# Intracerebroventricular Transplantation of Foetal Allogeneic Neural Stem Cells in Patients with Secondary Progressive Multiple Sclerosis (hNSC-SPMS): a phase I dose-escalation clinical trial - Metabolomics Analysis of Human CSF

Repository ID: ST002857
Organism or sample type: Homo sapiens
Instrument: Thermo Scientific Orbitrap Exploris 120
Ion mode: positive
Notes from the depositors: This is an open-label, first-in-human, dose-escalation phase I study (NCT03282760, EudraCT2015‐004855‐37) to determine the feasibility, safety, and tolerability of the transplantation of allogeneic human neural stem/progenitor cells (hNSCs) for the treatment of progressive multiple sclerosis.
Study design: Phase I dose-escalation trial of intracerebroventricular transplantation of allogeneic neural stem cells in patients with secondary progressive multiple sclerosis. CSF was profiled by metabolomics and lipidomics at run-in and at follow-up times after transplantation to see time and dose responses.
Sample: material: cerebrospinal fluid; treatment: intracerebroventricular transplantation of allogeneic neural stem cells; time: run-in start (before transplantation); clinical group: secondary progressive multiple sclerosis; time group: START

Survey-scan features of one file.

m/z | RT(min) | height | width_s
129.052 | 0.91 | 1.7e5 | 1
291.988 | 0.91 | 1.6e5 | 1
393.983 | 0.91 | 1.5e5 | 1
139.003 | 0.91 | 1.5e5 | 1
313.064 | 0.91 | 1.3e5 | 1
201.956 | 0.91 | 1.0e5 | 2
341.269 | 0.91 | 8.9e4 | 58
328.984 | 0.91 | 8.7e4 | 1
298.082 | 0.91 | 7.9e4 | 56
125.071 | 0.91 | 7.7e4 | 1
240.987 | 0.91 | 7.2e4 | 2
157.021 | 0.91 | 7.1e4 | 1
668.177 | 0.91 | 6.6e4 | 65
174.034 | 0.91 | 6.4e4 | 4
291.951 | 0.91 | 6.3e4 | 2
476.322 | 0.91 | 5.7e4 | 3
107.040 | 0.91 | 5.6e4 | 1
123.055 | 0.91 | 5.5e4 | 8
262.998 | 0.91 | 5.4e4 | 1
495.932 | 0.91 | 5.2e4 | 1
272.008 | 0.91 | 5.0e4 | 1
202.029 | 0.91 | 4.9e4 | 2
256.030 | 0.91 | 4.6e4 | 1
155.107 | 0.91 | 4.6e4 | 6
83.086 | 0.91 | 4.3e4 | 36
85.029 | 0.91 | 4.2e4 | 5
74.060 | 0.91 | 4.2e5 | 2
250.038 | 0.91 | 3.9e5 | 1
121.065 | 0.91 | 3.3e5 | 58
332.288 | 0.91 | 3.2e5 | 67
113.035 | 0.91 | 2.1e5 | 1
389.112 | 0.91 | 1.5e5 | 68
99.014 | 0.91 | 1.3e5 | 3
128.071 | 0.91 | 1.3e5 | 68
126.055 | 0.91 | 1.1e5 | 59
245.077 | 0.91 | 9.7e4 | 1
667.177 | 0.91 | 9.3e4 | 67
90.055 | 0.91 | 9.0e4 | 14
275.124 | 0.91 | 8.6e4 | 1
225.060 | 0.91 | 8.1e4 | 67
177.102 | 0.91 | 5.7e4 | 1
202.988 | 0.91 | 5.5e4 | 3
256.235 | 0.91 | 4.7e4 | 48
538.150 | 0.91 | 4.5e4 | 5
185.081 | 0.91 | 4.4e4 | 65
87.092 | 0.91 | 4.4e4 | 5
311.222 | 0.91 | 4.0e4 | 12
143.082 | 0.91 | 3.9e4 | 6
74.096 | 0.92 | 7.0e5 | 57
343.212 | 0.92 | 2.7e5 | 68
261.058 | 0.92 | 2.6e5 | 3
136.076 | 0.92 | 2.0e5 | 1
162.076 | 0.92 | 1.9e5 | 2
314.277 | 0.92 | 1.5e5 | 62
355.070 | 0.92 | 1.2e5 | 67
184.058 | 0.92 | 1.1e5 | 1
169.977 | 0.92 | 9.5e4 | 15
147.044 | 0.92 | 8.6e4 | 1
86.060 | 0.92 | 7.1e4 | 4
374.098 | 0.92 | 6.2e4 | 63
76.039 | 0.92 | 6.1e4 | 4
123.044 | 0.92 | 6.0e4 | 2
318.999 | 0.92 | 4.3e4 | 1
119.049 | 0.92 | 3.8e4 | 2
114.055 | 0.92 | 1.4e5 | 6
117.055 | 0.92 | 1.2e5 | 55
132.066 | 0.92 | 1.2e5 | 2
87.044 | 0.92 | 5.0e4 | 41
265.253 | 0.92 | 4.6e4 | 58
120.066 | 0.92 | 4.2e4 | 3
260.993 | 0.92 | 3.7e4 | 2
154.047 | 0.93 | 1.3e5 | 2
181.053 | 0.93 | 2.8e5 | 2
126.972 | 0.93 | 1.8e5 | 8
99.014 | 0.93 | 1.3e5 | 2
448.291 | 0.93 | 1.2e5 | 15
90.008 | 0.93 | 7.8e4 | 11
71.029 | 0.93 | 6.3e4 | 22
229.032 | 0.94 | 4.1e4 | 5
305.098 | 0.94 | 1.7e5 | 5
108.518 | 0.94 | 1.2e5 | 56
148.060 | 0.94 | 4.2e4 | 4
327.080 | 0.94 | 9.6e4 | 4
84.056 | 0.94 | 4.5e4 | 4
214.004 | 0.95 | 1.0e5 | 9
191.055 | 0.95 | 4.3e4 | 5
269.088 | 0.95 | 4.0e4 | 6
190.988 | 0.95 | 2.2e5 | 8
142.966 | 0.96 | 1.3e5 | 7
341.305 | 0.96 | 1.0e5 | 63
356.069 | 0.96 | 3.7e4 | 34
390.111 | 0.97 | 3.7e4 | 45
120.081 | 0.98 | 2.4e5 | 4
99.014 | 0.98 | 1.3e5 | 2
629.196 | 0.98 | 6.6e4 | 62
170.982 | 0.98 | 1.2e5 | 8
111.055 | 0.98 | 4.2e4 | 9
173.078 | 0.98 | 1.4e5 | 7
86.097 | 0.99 | 6.2e5 | 7
90.008 | 0.99 | 8.7e4 | 4
257.211 | 0.99 | 4.0e4 | 58
372.100 | 1.00 | 4.4e5 | 67
279.232 | 1.00 | 4.7e4 | 59
467.801 | 1.01 | 7.9e4 | 51
99.014 | 1.02 | 1.4e5 | 3
256.263 | 1.03 | 1.2e5 | 68
303.253 | 1.03 | 8.7e4 | 59
155.003 | 1.03 | 5.4e4 | 6
244.998 | 1.04 | 1.4e5 | 8
360.319 | 1.04 | 6.9e4 | 67
110.522 | 1.04 | 5.7e4 | 4
112.520 | 1.04 | 4.3e4 | 5
90.008 | 1.05 | 8.8e4 | 4
91.028 | 1.05 | 5.5e4 | 5
153.066 | 1.05 | 1.7e5 | 7
221.982 | 1.05 | 6.2e4 | 8
109.515 | 1.05 | 5.0e4 | 8
203.972 | 1.06 | 7.7e4 | 7
129.066 | 1.07 | 7.0e4 | 10
110.522 | 1.07 | 4.6e4 | 2
110.542 | 1.07 | 4.4e4 | 16
90.507 | 1.07 | 4.1e5 | 64
218.139 | 1.07 | 8.9e4 | 4
555.176 | 1.07 | 8.5e4 | 58
99.014 | 1.08 | 1.6e5 | 3
101.509 | 1.09 | 1.2e5 | 54
168.063 | 1.09 | 4.5e4 | 6
130.905 | 1.10 | 3.9e4 | 56
361.222 | 1.11 | 2.3e5 | 68
110.522 | 1.11 | 4.6e4 | 3
329.160 | 1.11 | 5.1e5 | 68
217.957 | 1.11 | 2.9e5 | 7
204.985 | 1.11 | 1.4e5 | 6
119.528 | 1.11 | 8.6e4 | 58
273.097 | 1.11 | 8.3e4 | 67
230.985 | 1.11 | 6.6e4 | 7
113.964 | 1.12 | 4.1e5 | 60
209.964 | 1.12 | 1.3e5 | 6
204.027 | 1.12 | 1.1e5 | 7
233.980 | 1.12 | 6.6e4 | 6
250.051 | 1.12 | 4.9e4 | 4
189.962 | 1.12 | 1.0e5 | 6
90.008 | 1.12 | 8.6e4 | 8
207.972 | 1.12 | 7.1e4 | 6
176.032 | 1.12 | 6.0e4 | 6
222.996 | 1.12 | 4.3e4 | 6
149.045 | 1.12 | 1.0e5 | 55
250.991 | 1.12 | 8.3e4 | 8
745.154 | 1.12 | 4.1e4 | 47
466.127 | 1.13 | 5.2e4 | 56
187.126 | 1.13 | 4.6e4 | 66
189.959 | 1.13 | 3.7e4 | 38
194.042 | 1.13 | 7.5e4 | 6
369.352 | 1.13 | 6.8e4 | 61
230.988 | 1.13 | 4.9e4 | 7
234.977 | 1.13 | 4.1e4 | 6
259.402 | 1.14 | 4.4e4 | 39
99.014 | 1.14 | 1.5e5 | 4
100.014 | 1.14 | 1.2e5 | 55
233.983 | 1.14 | 5.9e4 | 7
101.012 | 1.14 | 5.3e4 | 32
116.053 | 1.15 | 2.3e5 | 9
167.055 | 1.15 | 1.8e5 | 55
112.520 | 1.15 | 4.1e4 | 5
91.006 | 1.15 | 1.8e5 | 58
115.964 | 1.16 | 1.2e5 | 54
333.291 | 1.16 | 3.8e4 | 60
330.163 | 1.16 | 9.8e4 | 69
100.011 | 1.16 | 6.5e5 | 62
630.192 | 1.16 | 4.6e4 | 53
429.089 | 1.16 | 4.4e4 | 57
217.034 | 1.16 | 3.7e4 | 65
537.150 | 1.17 | 7.6e4 | 65
554.176 | 1.17 | 1.8e5 | 63
480.157 | 1.17 | 7.6e4 | 55
110.522 | 1.18 | 5.1e4 | 2
83.536 | 1.18 | 8.5e4 | 47
281.051 | 1.19 | 3.9e4 | 59
178.991 | 1.19 | 4.5e4 | 60
239.237 | 1.20 | 8.7e4 | 57
91.505 | 1.20 | 1.5e5 | 63
155.003 | 1.20 | 6.6e4 | 7
99.014 | 1.21 | 1.7e5 | 2
131.974 | 1.21 | 1.1e5 | 54
299.062 | 1.21 | 9.1e4 | 61
110.522 | 1.21 | 5.9e4 | 2
81.521 | 1.22 | 3.8e5 | 55
99.014 | 1.22 | 1.5e5 | 1
143.040 | 1.22 | 9.3e4 | 42
116.962 | 1.22 | 4.2e4 | 54
89.008 | 1.23 | 1.3e5 | 73
447.117 | 1.23 | 1.2e5 | 68
88.004 | 1.23 | 4.6e4 | 45
167.999 | 1.23 | 4.4e4 | 42
136.062 | 1.24 | 7.7e4 | 67
702.214 | 1.25 | 3.6e4 | 56
110.522 | 1.26 | 5.2e4 | 2
90.008 | 1.27 | 8.8e4 | 3
465.127 | 1.27 | 2.0e5 | 62
133.050 | 1.28 | 4.4e4 | 54
